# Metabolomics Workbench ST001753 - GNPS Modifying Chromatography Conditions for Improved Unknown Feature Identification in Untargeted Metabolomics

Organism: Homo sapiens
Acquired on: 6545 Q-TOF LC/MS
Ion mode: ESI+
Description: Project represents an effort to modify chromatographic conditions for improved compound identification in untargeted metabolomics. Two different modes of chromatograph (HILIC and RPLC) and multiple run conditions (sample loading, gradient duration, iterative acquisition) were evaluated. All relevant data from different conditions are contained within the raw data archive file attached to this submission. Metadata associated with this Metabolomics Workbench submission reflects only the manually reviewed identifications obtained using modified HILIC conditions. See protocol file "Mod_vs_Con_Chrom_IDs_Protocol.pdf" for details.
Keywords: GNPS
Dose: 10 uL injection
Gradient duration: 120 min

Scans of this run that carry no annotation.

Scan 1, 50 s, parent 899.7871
mz,intensity
59.0487,10
67.0432,6
109.0975,4
203.1965,5
261.2547,8
263.2697,9
277.2522,5
287.2772,6
339.3410,5
573.6158,4
575.6282,7
576.6357,4
577.6412,7
578.6500,10
599.6379,36
600.6416,66
601.6539,100
602.6583,83
603.5956,5
603.6689,41
604.6721,9
626.6660,6
629.6252,4
865.9263,5
882.9899,31
883.9998,13

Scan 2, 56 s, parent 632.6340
mz,intensity
252.2885,7
264.2924,100
265.2950,5
282.3074,15
614.7571,12

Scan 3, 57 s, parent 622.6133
mz,intensity
184.0765,6
236.2516,21
250.2704,5
252.2863,8
264.2922,100
282.3088,11
574.7206,9
586.7168,22
604.7322,88
605.7391,6

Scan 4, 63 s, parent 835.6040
mz,intensity
184.0730,88
185.0755,13
835.6027,100

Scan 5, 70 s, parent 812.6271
mz,intensity
184.0697,100
185.0723,8

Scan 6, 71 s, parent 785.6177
mz,intensity
184.0698,100
185.0726,5

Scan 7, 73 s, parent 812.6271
mz,intensity
184.0714,100
185.0743,7
812.6162,67

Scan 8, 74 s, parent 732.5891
mz,intensity
184.0705,100
185.0738,9

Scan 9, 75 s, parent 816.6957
mz,intensity
184.0707,100
185.0735,16
758.5679,39
816.6999,38

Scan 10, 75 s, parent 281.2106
mz,intensity
41.0374,12
43.0530,73
55.0523,9
57.0682,100
67.0520,7
69.0648,8
71.0836,99
81.0678,96
83.0832,6
85.0989,52
95.0833,8
109.0623,42
109.0964,8
127.0720,11
155.0671,13

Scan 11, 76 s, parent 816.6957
mz,intensity
184.0707,100
185.0737,13
758.5664,31
816.6984,38

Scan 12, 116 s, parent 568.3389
mz,intensity
60.0828,4
86.0999,10
104.1108,68
184.0770,100
509.2687,6
550.3294,7
568.3428,76

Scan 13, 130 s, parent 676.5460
mz,intensity
86.0964,7
104.1063,4
184.0718,100
185.0749,19
676.5464,16

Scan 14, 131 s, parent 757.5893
mz,intensity
184.0723,100

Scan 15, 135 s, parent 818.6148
mz,intensity
184.0727,100
760.5822,38
818.6044,68

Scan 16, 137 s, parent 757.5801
mz,intensity
184.0736,100

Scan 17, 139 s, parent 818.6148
mz,intensity
131.0730,4
184.0732,100
185.0731,5
186.0762,4
760.5831,35
818.6050,59

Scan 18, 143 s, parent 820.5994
mz,intensity
86.0983,10
162.9521,5
184.0727,100
185.0517,6
277.2126,4
761.4472,6
762.5970,6
820.6052,86

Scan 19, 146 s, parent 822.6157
mz,intensity
86.0957,10
184.0733,100
185.0767,5
186.0750,5
511.7965,5
566.4755,4
763.4675,6
804.5524,18
822.6271,58

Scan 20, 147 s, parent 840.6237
mz,intensity
184.0737,49
496.3384,4
782.4186,4
782.5677,100
783.5745,4

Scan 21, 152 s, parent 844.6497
mz,intensity
124.9997,7
184.0724,25
185.0774,6
785.4538,5
786.6002,100
787.5958,5

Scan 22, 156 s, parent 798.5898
mz,intensity
76.0752,4
104.1060,4
162.9544,8
184.0727,100
185.0731,7
739.4594,11
780.5480,29
798.5887,65

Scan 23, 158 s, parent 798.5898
mz,intensity
40.9618,4
86.0965,8
162.9572,4
184.0739,100
227.2029,4
739.4623,9
780.5561,29
798.5959,58

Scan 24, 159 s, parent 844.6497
mz,intensity
184.0727,44
311.2547,5
575.5026,6
668.6478,8
786.5993,100
787.6041,5
826.5926,4

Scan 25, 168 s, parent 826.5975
mz,intensity
88.0651,5
98.9836,4
184.0726,86
184.1136,4
185.0776,20
341.1933,5
628.5866,6
646.6107,7
664.6234,12
808.5004,5
808.5856,100

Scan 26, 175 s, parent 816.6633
mz,intensity
184.0730,100
185.0757,10
758.5713,60

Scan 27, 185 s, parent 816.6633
mz,intensity
184.0730,100
185.0758,8
758.5716,36

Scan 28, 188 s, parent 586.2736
mz,intensity
121.0874,4
285.1206,14
286.1279,9
287.1383,4
288.1448,5
298.1298,6
299.1401,100
300.1438,98
317.1114,9
398.1744,6
496.2216,8
551.1695,6
569.2466,14
586.2770,100

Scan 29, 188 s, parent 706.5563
mz,intensity
184.0735,100
185.0755,15
186.0766,6

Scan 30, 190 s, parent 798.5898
mz,intensity
184.0735,100
185.0757,6
186.0778,5
780.5537,34
